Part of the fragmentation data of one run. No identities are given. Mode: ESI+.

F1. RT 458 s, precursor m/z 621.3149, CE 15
106.0514	11
120.0814	12
129.0667	11
129.1026	100
141.1026	9
167.1179	7
180.1114	8
185.0926	12
187.1444	7
195.1129	7
209.0903	8
213.0864	12
222.1260	8
226.1169	15
226.1215	14
240.1356	20
442.2238	8
585.2455	8

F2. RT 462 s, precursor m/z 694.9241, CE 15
110.0719	76
120.0817	66
129.1031	86
226.1172	68
553.2850	69
590.2776	51
604.9660	50
616.8266	65
627.2867	72
635.5133	100
635.7237	55
648.3332	51
655.3262	51
655.9346	79
656.1249	52
684.6783	55
691.3209	59
692.0177	51

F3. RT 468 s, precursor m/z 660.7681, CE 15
129.1027	100
195.0765	9
213.0875	11
222.1238	11
226.1186	21
240.1332	22
585.2463	15
635.3210	13
638.9299	9
639.1292	12
655.5453	26
655.7422	26
655.9326	10
655.9431	29
656.1426	16
656.3499	17
658.8350	44
660.7689	15

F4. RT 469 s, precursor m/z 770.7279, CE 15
129.1027	27
130.0507	3
130.1056	3
139.0863	4
213.0876	4
226.1181	6
240.1356	6
258.1412	2
658.8375	7
741.6262	3
745.3694	3
749.5800	3
764.8967	5
767.7208	3
767.7355	5
768.0448	4
768.0583	5
770.7303	100

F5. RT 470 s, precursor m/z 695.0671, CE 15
129.1031	100
185.0922	13
209.0918	22
226.1164	32
240.1359	17
565.5635	17
623.0908	15
636.3132	17
650.5527	14
655.7444	25
655.9440	17
656.1436	56
656.3649	13
661.3388	49
661.5566	14
676.5975	15
684.7388	13
689.9310	37

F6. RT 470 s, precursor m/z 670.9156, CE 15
129.1026	100
185.0924	23
226.1179	36
240.1310	22
489.2826	48
515.9611	20
616.1261	21
628.3184	24
631.9180	20
638.9332	25
641.3240	20
651.5900	20
655.7496	34
655.9412	60
656.1509	20
659.9532	20
661.5464	33
662.3459	20

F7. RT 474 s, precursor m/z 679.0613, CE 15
120.0806	22
129.1026	100
213.0850	28
622.3153	22
635.1177	20
635.3267	23
635.5204	36
638.7197	26
652.5414	20
652.9391	26
655.7374	58
655.9413	23
656.3516	23
657.7466	21
657.9447	22
661.3458	29
661.5404	51
676.7779	22

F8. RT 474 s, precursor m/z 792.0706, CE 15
129.1026	39
213.0904	6
226.1192	9
720.6917	7
750.3900	6
750.9064	8
751.9021	7
752.4011	5
763.1443	6
767.2219	8
770.0002	8
779.7426	9
788.9046	12
789.3991	6
789.5685	6
790.4034	6
790.5634	9
792.0661	100

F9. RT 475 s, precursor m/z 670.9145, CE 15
129.1010	43
130.0499	52
223.1054	43
472.2430	44
510.5029	77
615.7036	42
621.5405	39
635.5628	46
636.4987	51
655.7474	100
655.9637	51
656.8685	52
657.9405	70
658.1757	44
658.9557	63
659.3309	65
664.3235	89
667.4912	40

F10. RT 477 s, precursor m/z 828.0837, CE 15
653.3444	16
765.6943	15
769.8842	18
773.5718	13
784.8720	13
789.1909	13
790.3711	14
792.6052	15
797.2081	17
800.3224	18
807.7471	18
810.6680	16
819.4109	14
819.8851	14
820.6754	14
825.2606	21
825.4009	16
828.0737	100

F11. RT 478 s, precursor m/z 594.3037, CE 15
101.1092	14
110.0714	31
114.9240	12
120.0806	36
129.1010	100
185.0903	29
194.1289	12
213.0851	22
222.1261	12
226.1152	48
240.1323	27
312.6714	14
513.9293	12
523.9010	14
533.8710	12
538.5958	12
563.6017	12
589.5945	15

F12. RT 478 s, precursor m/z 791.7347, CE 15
129.1036	100
226.1191	33
700.3476	22
722.8648	21
738.6242	25
745.6254	26
767.4916	26
770.5687	29
771.7538	22
776.1986	22
780.3514	25
783.9944	30
787.2220	24
788.7484	22
789.3922	48
789.5662	26
789.7704	42
790.0533	22

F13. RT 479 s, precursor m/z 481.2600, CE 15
481.2599	100

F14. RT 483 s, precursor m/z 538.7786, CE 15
101.0730	45
121.0818	41
127.0865	34
129.1016	80
139.0900	47
226.1212	44
287.1567	32
318.8268	33
382.1449	29
472.6700	29
481.2538	31
481.2738	58
483.1797	40
497.2328	31
520.0370	100
523.2662	44
524.2621	51
536.8035	35

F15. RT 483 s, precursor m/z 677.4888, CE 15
129.1016	100
129.1058	39
130.0512	36
167.0809	41
226.1204	27
237.1362	27
447.7838	25
515.7692	27
516.5055	25
525.6052	30
535.5124	32
564.0882	30
564.3053	29
575.9221	26
605.5824	30
622.1027	27
650.9277	30
674.3389	24

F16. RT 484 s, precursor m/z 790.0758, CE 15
120.0802	19
129.1025	100
185.0957	20
655.3691	19
658.2911	24
658.3268	19
713.7895	19
759.8096	26
761.1388	19
761.6179	28
765.7684	22
781.8597	24
783.7476	23
784.1520	22
785.8370	20
786.8559	23
786.9688	27
790.0826	43

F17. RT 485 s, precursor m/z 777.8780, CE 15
112.0373	36
129.1014	62
129.1060	47
159.0780	56
227.0685	52
288.1154	68
316.1155	100
365.1567	48
387.1541	56
629.0174	46
693.5506	35
718.3312	37
727.3033	40
731.7646	46
771.0747	38
771.1968	37
774.1569	36
776.3685	78

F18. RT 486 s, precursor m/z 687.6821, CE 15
114.0571	24
115.0876	13
129.1019	56
141.0654	16
205.0967	19
239.1471	13
240.1331	20
255.1419	17
331.1178	13
517.3051	22
560.0311	24
636.1140	20
643.9932	13
679.3743	19
682.0161	13
684.7897	14
687.6770	100
687.6882	66

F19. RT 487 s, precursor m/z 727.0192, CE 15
114.0546	49
129.1029	100
155.0811	66
159.0757	51
344.1103	95
404.1908	65
415.1449	99
543.2037	56
647.0128	66
655.7433	74
657.7123	53
686.5463	62
710.0982	52
713.6708	52
715.3174	55
721.1261	56
721.3261	69
723.2495	50

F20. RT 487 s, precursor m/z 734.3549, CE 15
129.1030	18
556.0181	12
585.9696	18
610.2652	10
620.3130	19
620.6401	15
633.3070	11
645.0085	12
648.5270	20
658.3248	11
661.3519	10
683.8365	11
689.3212	19
694.6631	13
698.3494	10
727.8524	10
731.6844	11
734.3502	100

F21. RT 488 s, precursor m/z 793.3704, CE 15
110.0721	35
129.1054	34
141.1027	33
169.0938	34
227.0645	64
245.0758	51
316.1123	60
682.7567	30
737.7136	40
748.1321	28
755.3442	33
788.4024	31
789.3746	38
789.5727	68
789.5901	35
789.7834	63
789.9816	100
790.1739	35

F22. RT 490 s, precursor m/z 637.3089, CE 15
120.0810	11
129.1028	83
167.0838	8
171.0784	10
185.0891	11
198.1264	16
209.0917	12
213.0886	20
219.0809	10
226.1176	31
362.2360	10
631.2980	12
631.3116	19
631.6466	8
631.9739	19
632.3090	14
637.3057	100
637.3173	39

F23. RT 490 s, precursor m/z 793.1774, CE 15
129.1050	83
143.1194	53
155.0464	50
221.1324	58
295.1627	51
685.4987	82
700.3240	50
745.1249	61
749.9839	52
774.8416	55
775.6752	71
787.2310	54
788.3920	60
789.1920	61
789.3749	100
789.9973	82
790.5640	62
790.6177	52

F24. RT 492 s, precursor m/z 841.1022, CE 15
169.0976	37
417.2185	100
602.6441	32
622.2827	35
629.8397	33
699.3618	47
702.3287	35
702.6976	35
705.7488	33
799.7443	36
802.1072	45
824.4489	61
826.4341	45
829.0636	35
830.3723	38
831.1101	32
838.4777	33
839.2155	33

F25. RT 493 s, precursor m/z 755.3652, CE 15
102.0553	37
120.0813	38
155.0820	27
187.0694	26
227.0672	25
245.0766	39
288.1186	25
316.1084	39
387.1497	28
599.3450	27
674.1741	36
680.3488	36
684.6424	24
707.0685	25
725.5349	31
727.3840	49
746.0062	40
755.3697	100

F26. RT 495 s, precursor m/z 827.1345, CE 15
678.8729	41
713.6280	55
769.3118	39
773.3523	47
776.3092	42
798.3253	51
804.0685	40
804.3741	47
807.0528	83
807.3229	47
810.8591	41
811.3357	43
812.4300	41
822.3845	44
822.7766	50
825.4017	100
825.4342	54
825.6280	69

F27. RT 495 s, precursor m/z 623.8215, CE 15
103.0552	57
155.1223	48
468.7229	49
481.2630	57
515.1787	46
527.2636	100
533.0354	49
548.3054	85
549.2726	59
560.2329	53
579.0894	52
582.2770	62
595.2990	55
605.6295	48
606.8367	46
617.1326	63
617.8203	68
622.1286	45

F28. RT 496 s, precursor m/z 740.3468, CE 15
110.0708	100
201.1230	95
304.1320	66
449.2068	82
548.4824	63
561.8835	57
570.2912	65
571.2931	92
594.6121	57
602.9418	54
630.1656	62
676.7393	75
690.9589	59
721.0635	63
724.6808	64
731.7654	56
735.1956	68
736.5997	56

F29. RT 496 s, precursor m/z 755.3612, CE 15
130.0514	40
141.0657	66
141.1017	44
272.1177	63
316.1165	60
467.2612	86
468.2596	46
662.7858	45
681.0829	38
711.6154	38
722.6038	44
724.6223	47
727.2453	39
727.6318	47
729.3300	60
743.8759	53
744.1021	40
755.3613	100

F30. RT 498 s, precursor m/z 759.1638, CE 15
129.1041	84
316.1129	85
646.6914	76
651.3293	64
680.1151	78
713.6859	67
719.3580	86
720.4213	79
734.1335	60
735.6182	72
741.3550	66
742.0109	59
743.7856	78
744.3459	100
750.6905	64
750.8228	60
755.5080	75
756.3552	71

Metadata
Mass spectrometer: Waters SYNAPT G2-S
